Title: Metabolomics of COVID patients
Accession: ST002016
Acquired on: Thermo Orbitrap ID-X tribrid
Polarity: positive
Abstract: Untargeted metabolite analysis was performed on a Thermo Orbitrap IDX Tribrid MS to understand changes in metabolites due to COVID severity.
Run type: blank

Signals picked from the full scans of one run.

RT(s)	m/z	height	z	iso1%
866	88.9534	1.1e6	-	-
866	150.9689	1.0e6	-	-
866	363.1117	6.3e5	-	-
866	123.9828	3.7e5	-	-
866	188.9182	2.8e5	-	-
866	101.0599	2.4e5	-	-
866	179.1066	2.2e5	-	-
866	104.9636	1.3e6	-	-
866	86.9560	7.3e5	-	-
866	218.9106	2.8e5	-	-
866	88.9687	3.1e6	-	-
866	130.9631	8.1e5	-	-
866	245.0334	3.2e5	-	-
866	141.9586	2.4e5	-	-
867	144.9809	3.1e6	1	5
867	164.9846	1.2e6	-	-
867	262.9163	8.6e5	-	-
867	138.9518	7.8e5	-	-
867	248.1130	2.3e5	-	-
867	122.9750	2.2e6	-	-
867	88.9529	2.0e6	-	-
867	162.9914	4.8e5	-	-
867	229.8932	3.9e5	-	-
867	183.1017	3.5e5	-	-
867	160.9533	3.4e5	-	-
867	381.0845	2.5e5	-	-
868	106.9438	6.9e5	-	-
868	143.9591	5.0e5	-	-
868	234.8860	3.4e5	-	-
868	193.1313	2.7e5	-	-
868	175.9853	2.5e5	-	-
868	87.9718	2.5e5	-	-
868	137.9545	2.4e5	-	-
868	134.9966	3.0e6	-	-
868	103.0069	2.1e6	-	-
868	104.9483	2.0e6	-	-
868	102.9705	2.0e6	-	-
868	205.9879	1.4e6	-	-
868	232.8905	7.0e5	-	-
868	193.0836	4.0e5	-	-
868	125.9864	2.8e5	-	-
868	216.9113	9.4e5	-	-
868	130.9653	8.5e5	-	-
868	118.9549	5.1e5	-	-
868	124.9725	3.4e5	-	-
868	191.0228	3.2e5	-	-
868	312.8606	3.1e5	-	-
868	135.9621	2.5e5	-	-
869	108.9594	1.5e6	-	-
869	173.9616	1.2e6	-	-
869	202.9321	9.9e5	-	-
869	121.9874	9.2e5	-	-
869	154.9648	6.6e5	-	-
869	118.9903	5.1e5	-	-
869	264.9167	3.4e5	-	-
869	76.9534	3.3e5	-	-
869	107.9718	3.0e5	-	-
869	117.9823	2.7e5	-	-
869	74.9736	2.4e5	-	-
869	110.9570	2.2e5	-	-
869	118.9639	2.7e6	-	-
869	152.9693	1.6e6	-	-
869	88.9912	1.0e6	-	-
869	120.9594	9.8e5	-	-
869	91.9567	5.3e5	-	-
869	144.9922	5.2e5	-	-
869	234.9584	3.7e5	-	-
869	184.8850	3.4e5	-	-
869	133.9618	2.8e5	-	-
870	123.0034	2.7e6	-	-
870	238.8844	1.9e6	-	-
870	131.9615	1.9e6	-	-
870	240.8813	1.1e6	1	15
870	270.9107	6.3e5	-	-
870	170.9780	3.6e5	-	-
870	272.9077	3.3e5	-	-
870	160.9601	2.4e5	-	-
870	89.9613	1.3e6	-	-
870	96.9629	7.0e5	-	-
870	164.9291	4.9e5	-	-
870	174.9757	4.7e5	-	-
870	274.9064	3.5e5	-	-
870	256.8950	3.4e5	-	-
870	170.9058	2.3e5	-	-
870	176.9745	4.5e5	-	-
870	158.9632	4.4e5	-	-
870	133.9589	3.3e5	-	-
870	100.9586	2.6e5	-	-
871	141.0139	2.7e6	-	-
871	113.0191	1.3e6	-	-
871	172.9788	8.3e5	-	-
871	143.9506	6.7e5	-	-
871	98.9598	4.0e5	-	-
871	290.9258	2.9e5	-	-
871	276.9462	2.7e5	-	-
871	238.9821	9.7e5	-	-
871	113.9769	4.8e5	-	-
872	179.9030	2.9e6	-	-
872	206.9559	1.6e6	-	-
872	220.9352	1.5e6	-	-
